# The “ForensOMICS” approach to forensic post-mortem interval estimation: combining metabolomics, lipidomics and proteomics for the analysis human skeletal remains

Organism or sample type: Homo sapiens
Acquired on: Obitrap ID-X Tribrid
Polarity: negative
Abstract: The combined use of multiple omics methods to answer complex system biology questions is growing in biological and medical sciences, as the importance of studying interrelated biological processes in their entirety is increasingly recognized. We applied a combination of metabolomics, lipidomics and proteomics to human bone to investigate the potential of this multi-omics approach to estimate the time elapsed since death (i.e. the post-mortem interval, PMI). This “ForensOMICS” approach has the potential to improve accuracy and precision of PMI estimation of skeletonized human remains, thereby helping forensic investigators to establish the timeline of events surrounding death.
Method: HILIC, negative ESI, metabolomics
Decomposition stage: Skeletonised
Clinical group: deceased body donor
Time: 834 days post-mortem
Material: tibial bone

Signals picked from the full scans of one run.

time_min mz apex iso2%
9.05 824.625 3.8e4 -
9.05 1056.731 3.7e4 -
9.06 861.751 4.6e4 -
9.07 551.538 1.3e5 -
9.07 798.601 1.2e5 -
9.07 729.622 6.0e4 -
9.07 747.605 4.7e4 -
9.08 700.607 1.5e5 -
9.08 684.611 1.4e5 -
9.08 690.578 7.8e4 -
9.08 841.471 3.8e4 -
9.10 888.725 5.1e4 -
9.11 951.746 1.5e5 -
9.11 771.669 1.0e5 -
9.13 646.552 6.1e4 48
9.14 785.648 1.0e5 18
9.14 894.676 1.0e5 49
9.14 529.460 6.9e4 -
9.14 759.651 3.9e4 -
9.15 656.581 9.8e4 -
9.15 972.693 5.7e4 -
9.15 758.648 5.0e4 -
9.17 871.686 1.2e5 22
9.17 922.656 9.7e4 26
9.17 616.541 4.3e4 -
9.19 844.638 1.8e5 42
9.19 626.570 5.7e4 -
9.19 825.584 4.5e4 -
9.20 860.689 1.7e5 -
9.20 696.612 1.2e5 -
9.20 686.583 6.2e4 52
9.20 1036.747 6.2e4 -
9.20 891.692 5.8e4 -
9.22 991.639 4.2e4 -
9.22 670.552 3.6e4 -
9.23 818.625 1.6e5 52
9.23 896.641 1.2e5 28
9.23 640.622 1.1e5 -
9.23 1004.721 9.4e4 34
9.23 874.609 9.1e4 -
9.23 670.596 4.8e4 -
9.23 964.629 4.1e4 -
9.23 1072.706 3.8e4 -
9.25 716.593 1.4e5 -
9.25 977.761 1.3e5 -
9.25 997.673 8.2e4 -
9.25 652.586 5.9e4 -
9.25 794.610 3.7e4 -
9.26 833.671 2.0e5 15
9.26 787.664 8.8e4 -
9.26 764.453 5.4e4 -
9.27 622.575 4.7e4 -
9.27 901.659 3.8e4 -
9.28 654.600 1.2e5 -
9.29 717.597 1.9e5 19
9.29 814.584 1.1e5 -
9.29 677.582 9.1e4 -
9.29 739.619 5.4e4 -
9.29 669.619 3.9e4 -
9.29 672.491 3.7e4 88
9.30 782.610 1.2e5 42
9.30 1002.760 8.8e4 -
9.30 836.578 3.8e4 -
9.30 731.613 1.1e5 -
9.30 828.599 5.6e4 -
9.30 826.582 4.3e4 -
9.30 771.610 4.0e4 -
9.30 703.579 3.5e4 -
9.31 729.612 1.0e5 -
9.31 668.616 9.4e4 -
9.31 650.570 7.0e4 -
9.31 608.319 4.4e4 -
9.31 644.594 3.5e4 -
9.32 724.522 4.6e4 -
9.32 726.521 4.1e4 -
9.34 894.678 3.5e4 -
9.35 732.574 1.7e5 -
9.35 904.706 1.4e5 22
9.35 981.646 8.0e4 -
9.35 703.596 5.1e4 -
9.36 1049.632 4.7e4 -
9.36 975.628 4.0e4 -
9.36 934.708 3.5e4 -
9.39 717.614 1.7e5 -
9.39 841.618 7.1e4 -
9.39 658.555 7.0e4 -
9.39 838.641 5.9e4 -
9.40 802.589 2.1e5 -
9.40 948.593 1.4e5 24
9.40 668.581 1.3e5 -
9.40 890.690 6.5e4 -
9.40 1010.563 6.0e4 -
9.40 881.661 4.2e4 -
9.40 676.585 3.6e4 -
9.41 713.413 6.3e4 -
9.41 1016.580 4.9e4 -
9.41 810.611 4.3e4 -
9.41 875.598 8.3e4 -
9.41 942.576 7.8e4 -
9.41 757.613 5.8e4 -
